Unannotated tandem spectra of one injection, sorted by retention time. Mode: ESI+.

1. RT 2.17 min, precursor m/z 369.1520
324.200   1.00 | 185.078   0.75 | 367.139   0.69 | 366.134   0.67 | 171.070   0.59 | 175.072   0.57 | 334.777   0.57 | 346.671   0.53 | 205.000   0.51 | 121.036   0.49

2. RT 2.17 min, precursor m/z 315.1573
149.060   1.00 | 105.034   0.32 | 150.061   0.19 | 187.111   0.13 | 171.094   0.12 | 251.094   0.12 | 263.094   0.11 | 120.084   0.07 | 123.042   0.07 | 145.047   0.07

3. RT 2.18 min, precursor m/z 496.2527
185.081   1.00 | 153.055   0.24 | 347.133   0.16 | 154.061   0.13 | 281.101   0.10 | 125.061   0.09 | 186.084   0.09 | 209.082   0.08 | 227.097   0.08 | 317.124   0.08

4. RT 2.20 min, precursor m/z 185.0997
153.055   1.00 | 125.059   0.41 | 154.060   0.32 | 155.068   0.27 | 170.056   0.21 | 169.084   0.14 | 141.958   0.13 | 159.969   0.13 | 97.969   0.12 | 141.091   0.12

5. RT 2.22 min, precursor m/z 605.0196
598.954   1.00 | 365.136   0.99 | 182.082   0.91 | 512.249   0.75 | 356.147   0.67 | 422.209   0.60 | 544.594   0.60 | 599.288   0.55 | 337.161   0.54 | 227.116   0.52

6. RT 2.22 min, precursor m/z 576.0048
365.133   1.00 | 337.106   0.58 | 182.079   0.50 | 515.589   0.46 | 551.257   0.40 | 366.139   0.38 | 223.095   0.33 | 356.154   0.29 | 227.087   0.28 | 131.082   0.27

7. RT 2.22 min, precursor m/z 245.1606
197.131   1.00 | 243.131   0.44 | 153.089   0.37 | 212.135   0.30 | 129.065   0.25 | 198.131   0.23 | 95.050   0.20 | 136.077   0.19 | 110.075   0.16 | 186.059   0.16

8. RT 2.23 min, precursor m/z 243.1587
197.128   1.00 | 132.102   0.26 | 129.067   0.22 | 198.131   0.15 | 225.122   0.10 | 130.065   0.06 | 133.103   0.05 | 207.129   0.05 | 113.068   0.04 | 95.086   0.04

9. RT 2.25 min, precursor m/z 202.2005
142.158   1.00 | 123.081   0.96 | 156.079   0.88 | 187.098   0.72 | 169.086   0.68 | 149.095   0.60 | 105.072   0.54 | 200.166   0.54 | 188.101   0.52 | 170.083   0.50

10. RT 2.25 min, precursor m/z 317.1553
209.081   1.00 | 197.081   0.80 | 263.091   0.79 | 149.059   0.75 | 194.057   0.66 | 227.091   0.50 | 281.102   0.45 | 251.092   0.24 | 185.080   0.21 | 210.085   0.18

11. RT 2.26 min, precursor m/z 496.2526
185.081   1.00 | 153.054   0.35 | 281.102   0.28 | 317.125   0.26 | 209.081   0.25 | 227.091   0.18 | 347.136   0.13 | 299.113   0.13 | 194.056   0.10 | 125.058   0.09

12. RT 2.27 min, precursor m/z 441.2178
194.086   1.00 | 114.094   0.75 | 225.076   0.75 | 129.102   0.72 | 268.071   0.72 | 282.920   0.72 | 420.471   0.72 | 182.086   0.67 | 186.125   0.67 | 211.128   0.67

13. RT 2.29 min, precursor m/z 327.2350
133.086   1.00 | 177.111   0.46 | 221.140   0.16 | 134.089   0.13 | 239.152   0.12 | 131.073   0.10 | 283.174   0.09 | 222.141   0.09 | 178.119   0.09 | 285.284   0.07

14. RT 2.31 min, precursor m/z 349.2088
193.139   1.00 | 320.129   0.62 | 347.201   0.52 | 129.073   0.49 | 153.059   0.44 | 222.082   0.43 | 123.121   0.40 | 193.083   0.40 | 303.884   0.40 | 158.115   0.38

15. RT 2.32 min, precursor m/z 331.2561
149.060   1.00 | 105.033   0.23 | 228.158   0.22 | 136.077   0.21 | 150.063   0.14 | 120.080   0.10 | 197.054   0.08 | 312.663   0.07 | 237.150   0.06 | 173.131   0.06

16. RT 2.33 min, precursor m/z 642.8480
475.233   1.00 | 343.208   0.76 | 279.134   0.68 | 299.141   0.67 | 634.251   0.64 | 130.068   0.63 | 145.060   0.60 | 159.091   0.53 | 291.092   0.52 | 365.136   0.52

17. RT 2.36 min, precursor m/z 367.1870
365.136   1.00 | 121.038   0.05 | 184.074   0.04 | 323.154   0.04 | 349.142   0.04 | 320.677   0.04 | 279.172   0.03 | 139.053   0.03 | 221.118   0.03 | 213.091   0.03

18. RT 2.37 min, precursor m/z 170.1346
152.107   1.00 | 153.111   0.11 | 124.113   0.07 | 134.098   0.05 | 128.105   0.04 | 127.102   0.03 | 91.051   0.03 | 110.059   0.03 | 123.078   0.03 | 112.074   0.03

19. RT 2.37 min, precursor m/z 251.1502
174.087   1.00 | 109.033   0.96 | 233.080   0.96 | 241.082   0.92 | 134.117   0.88 | 107.084   0.81 | 188.109   0.81 | 228.177   0.81 | 233.056   0.81 | 142.065   0.77

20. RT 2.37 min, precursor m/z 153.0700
125.059   1.00 | 93.033   0.31 | 125.098   0.20 | 110.036   0.18 | 119.071   0.18 | 134.098   0.16 | 131.035   0.16 | 109.068   0.14 | 126.060   0.14 | 127.117   0.14

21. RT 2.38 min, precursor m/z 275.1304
202.086   1.00 | 159.091   0.41 | 184.076   0.21 | 258.076   0.15 | 129.069   0.13 | 203.090   0.12 | 128.060   0.11 | 156.082   0.11 | 130.064   0.08 | 115.054   0.07

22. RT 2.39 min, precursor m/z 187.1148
123.080   1.00 | 151.075   0.20 | 169.087   0.20 | 95.085   0.20 | 124.085   0.18 | 141.089   0.18 | 167.107   0.16 | 105.069   0.14 | 133.064   0.10 | 114.091   0.09

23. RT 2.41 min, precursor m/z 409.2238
407.191   1.00 | 124.041   0.26 | 129.102   0.23 | 347.110   0.23 | 323.120   0.23 | 357.144   0.21 | 375.121   0.21 | 375.202   0.21 | 136.073   0.20 | 217.039   0.20

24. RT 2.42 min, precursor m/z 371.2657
133.086   1.00 | 177.112   0.49 | 221.137   0.19 | 283.173   0.14 | 327.202   0.13 | 239.146   0.09 | 134.090   0.06 | 222.137   0.06 | 178.116   0.05 | 309.196   0.03

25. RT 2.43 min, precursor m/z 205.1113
141.088   1.00 | 174.113   1.00 | 139.050   0.96 | 171.090   0.96 | 161.067   0.86 | 187.031   0.86 | 146.059   0.82 | 155.043   0.82 | 176.057   0.82 | 176.078   0.82

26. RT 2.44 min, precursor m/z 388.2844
371.227   1.00 | 133.088   0.37 | 177.111   0.28 | 372.229   0.17 | 327.201   0.14 | 239.151   0.13 | 265.164   0.12 | 110.072   0.11 | 283.169   0.11 | 178.117   0.10

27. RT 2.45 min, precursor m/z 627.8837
283.152   1.00 | 284.154   0.30 | 499.138   0.27 | 480.223   0.25 | 411.706   0.23 | 253.089   0.22 | 447.246   0.22 | 625.292   0.22 | 461.729   0.21 | 365.138   0.20

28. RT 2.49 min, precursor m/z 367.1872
365.136   1.00 | 349.138   0.21 | 305.144   0.07 | 350.140   0.05 | 121.042   0.05 | 123.046   0.04 | 319.113   0.04 | 287.083   0.03 | 155.031   0.02 | 336.187   0.02

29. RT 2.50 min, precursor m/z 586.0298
324.154   1.00 | 361.171   1.00 | 284.151   0.97 | 199.078   0.95 | 187.111   0.92 | 536.753   0.90 | 186.124   0.87 | 283.149   0.87 | 365.138   0.82 | 337.102   0.78

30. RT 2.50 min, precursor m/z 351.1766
349.186   1.00 | 207.113   0.87 | 254.203   0.74 | 98.979   0.63 | 349.226   0.63 | 129.099   0.61 | 179.083   0.54 | 191.124   0.54 | 206.883   0.54 | 151.102   0.52

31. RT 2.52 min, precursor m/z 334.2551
160.133   1.00 | 149.059   0.83 | 215.129   0.75 | 247.166   0.33 | 316.183   0.27 | 147.076   0.24 | 150.063   0.23 | 161.135   0.17 | 105.032   0.16 | 173.128   0.15

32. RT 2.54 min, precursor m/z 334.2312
149.059   1.00 | 160.133   0.44 | 105.034   0.21 | 233.068   0.14 | 215.129   0.14 | 175.068   0.12 | 316.190   0.12 | 247.164   0.12 | 332.208   0.12 | 106.037   0.11

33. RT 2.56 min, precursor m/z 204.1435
158.118   1.00 | 159.121   0.18 | 132.101   0.15 | 145.930   0.08 | 160.061   0.05 | 121.063   0.05 | 156.174   0.05 | 145.095   0.04 | 137.032   0.04 | 143.104   0.04

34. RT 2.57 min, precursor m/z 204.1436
158.118   1.00 | 143.107   0.65 | 202.178   0.28 | 132.101   0.10 | 144.109   0.06 | 186.107   0.06 | 92.066   0.04 | 202.256   0.04 | 159.121   0.04 | 145.117   0.04

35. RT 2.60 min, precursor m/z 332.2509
149.060   1.00 | 173.126   0.40 | 105.032   0.36 | 150.064   0.28 | 163.075   0.15 | 137.059   0.15 | 201.127   0.10 | 181.050   0.09 | 246.184   0.08 | 285.113   0.08

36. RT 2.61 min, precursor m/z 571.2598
181.049   1.00 | 337.104   0.57 | 343.102   0.55 | 199.061   0.29 | 365.132   0.21 | 319.118   0.18 | 182.055   0.15 | 344.097   0.15 | 257.136   0.15 | 569.201   0.14

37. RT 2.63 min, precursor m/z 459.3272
133.086   1.00 | 177.112   0.55 | 221.139   0.17 | 415.252   0.13 | 371.226   0.08 | 309.192   0.08 | 178.115   0.07 | 265.166   0.07 | 134.087   0.07 | 175.099   0.06

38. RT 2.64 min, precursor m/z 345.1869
163.075   1.00 | 105.033   0.52 | 185.165   0.49 | 164.081   0.28 | 211.140   0.21 | 211.074   0.20 | 213.159   0.14 | 129.068   0.12 | 225.091   0.11 | 291.100   0.10

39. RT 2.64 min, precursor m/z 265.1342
249.110   1.00 | 205.088   0.72 | 207.099   0.69 | 190.064   0.51 | 145.065   0.40 | 173.061   0.35 | 217.086   0.33 | 117.067   0.27 | 174.061   0.22 | 115.054   0.22

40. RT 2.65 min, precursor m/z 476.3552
459.280   1.00 | 460.283   0.25 | 133.086   0.20 | 177.114   0.18 | 221.139   0.12 | 371.227   0.09 | 461.291   0.06 | 327.201   0.04 | 415.252   0.04 | 279.133   0.04

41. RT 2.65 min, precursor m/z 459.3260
133.085   1.00 | 177.111   0.48 | 265.162   0.14 | 175.098   0.13 | 221.140   0.12 | 178.114   0.11 | 132.099   0.09 | 284.185   0.08 | 416.262   0.08 | 135.079   0.08

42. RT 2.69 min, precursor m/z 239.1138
219.103   1.00 | 105.034   0.56 | 163.081   0.48 | 237.108   0.37 | 189.088   0.34 | 201.093   0.34 | 151.039   0.26 | 131.075   0.25 | 193.127   0.25 | 221.106   0.23

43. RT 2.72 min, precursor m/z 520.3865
503.307   1.00 | 504.310   0.21 | 177.112   0.18 | 133.087   0.16 | 221.139   0.09 | 505.310   0.06 | 309.191   0.06 | 265.165   0.05 | 459.278   0.05 | 415.254   0.02

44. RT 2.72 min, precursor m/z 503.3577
133.086   1.00 | 177.112   0.53 | 309.190   0.17 | 221.138   0.16 | 265.164   0.16 | 353.214   0.09 | 175.098   0.09 | 134.087   0.08 | 415.256   0.08 | 283.176   0.08

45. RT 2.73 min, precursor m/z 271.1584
253.118   1.00 | 269.136   0.39 | 251.078   0.36 | 162.100   0.29 | 233.074   0.27 | 254.122   0.27 | 163.028   0.26 | 152.059   0.18 | 223.141   0.18 | 113.070   0.18

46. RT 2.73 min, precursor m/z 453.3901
227.093   1.00 | 114.089   0.71 | 181.052   0.71 | 435.334   0.69 | 210.174   0.35 | 325.089   0.33 | 179.069   0.32 | 451.254   0.31 | 209.087   0.30 | 343.095   0.29

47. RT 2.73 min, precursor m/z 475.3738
179.067   1.00 | 265.098   1.00 | 437.090   0.95 | 390.144   0.73 | 277.104   0.70 | 193.058   0.66 | 103.053   0.64 | 147.046   0.64 | 133.081   0.61 | 433.473   0.59

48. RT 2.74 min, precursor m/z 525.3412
219.103   1.00 | 337.107   0.42 | 303.077   0.38 | 523.166   0.38 | 326.147   0.34 | 120.081   0.32 | 283.152   0.32 | 281.104   0.31 | 365.153   0.31 | 317.110   0.30

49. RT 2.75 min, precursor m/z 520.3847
503.307   1.00 | 219.100   0.52 | 504.308   0.31 | 177.113   0.23 | 505.301   0.18 | 133.086   0.16 | 237.110   0.15 | 174.059   0.15 | 485.059   0.13 | 283.147   0.12

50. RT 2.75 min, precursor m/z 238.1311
120.081   1.00 | 192.102   0.52 | 103.054   0.29 | 166.086   0.20 | 193.103   0.15 | 121.085   0.09 | 163.073   0.05 | 219.099   0.05 | 167.087   0.04 | 104.057   0.04

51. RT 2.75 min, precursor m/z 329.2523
149.059   1.00 | 327.215   0.46 | 105.035   0.25 | 225.073   0.21 | 327.137   0.20 | 175.115   0.19 | 317.055   0.19 | 155.108   0.16 | 165.098   0.14 | 300.173   0.14

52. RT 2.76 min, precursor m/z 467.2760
325.141   1.00 | 347.149   0.51 | 225.074   0.45 | 191.083   0.42 | 204.095   0.39 | 124.080   0.38 | 137.132   0.38 | 254.073   0.38 | 314.095   0.38 | 389.163   0.38

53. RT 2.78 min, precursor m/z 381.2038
363.154   1.00 | 121.040   0.22 | 139.050   0.16 | 364.157   0.14 | 250.088   0.12 | 257.114   0.10 | 208.067   0.10 | 219.097   0.10 | 223.091   0.09 | 302.147   0.09

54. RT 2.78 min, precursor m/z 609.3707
365.134   1.00 | 366.136   0.50 | 295.152   0.41 | 337.096   0.32 | 323.150   0.29 | 267.155   0.27 | 297.164   0.27 | 111.089   0.26 | 264.147   0.24 | 494.151   0.24

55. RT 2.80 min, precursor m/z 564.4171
547.333   1.00 | 548.335   0.23 | 133.086   0.21 | 177.112   0.16 | 221.137   0.06 | 549.339   0.06 | 309.193   0.05 | 265.164   0.05 | 459.280   0.04 | 353.216   0.04

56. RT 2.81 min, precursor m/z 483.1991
181.049   1.00 | 231.064   0.23 | 343.099   0.18 | 153.054   0.17 | 182.053   0.16 | 199.059   0.15 | 97.064   0.09 | 151.040   0.08 | 249.079   0.08 | 267.084   0.07

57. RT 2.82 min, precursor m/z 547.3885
133.086   1.00 | 177.112   0.45 | 221.139   0.29 | 309.192   0.15 | 265.165   0.14 | 134.090   0.10 | 239.148   0.10 | 337.104   0.10 | 327.203   0.09 | 503.295   0.09

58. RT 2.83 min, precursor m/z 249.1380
231.101   1.00 | 159.079   0.81 | 129.070   0.49 | 157.062   0.47 | 161.059   0.47 | 152.064   0.45 | 143.049   0.42 | 127.052   0.41 | 119.086   0.40 | 128.063   0.37

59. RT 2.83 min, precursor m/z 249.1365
187.074   1.00 | 141.067   0.82 | 188.077   0.67 | 128.065   0.64 | 216.079   0.57 | 231.104   0.54 | 233.078   0.53 | 247.091   0.53 | 116.063   0.50 | 145.064   0.50

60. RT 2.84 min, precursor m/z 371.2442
369.226   1.00 | 209.160   0.26 | 243.085   0.17 | 369.318   0.16 | 354.223   0.15 | 121.041   0.14 | 147.044   0.14 | 181.054   0.14 | 209.099   0.14 | 333.175   0.14

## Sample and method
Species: Homo sapiens
Instrument: maXis
Study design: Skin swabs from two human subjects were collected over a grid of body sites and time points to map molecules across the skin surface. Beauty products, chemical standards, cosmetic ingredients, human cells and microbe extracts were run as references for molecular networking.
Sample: material: skin swab
Title: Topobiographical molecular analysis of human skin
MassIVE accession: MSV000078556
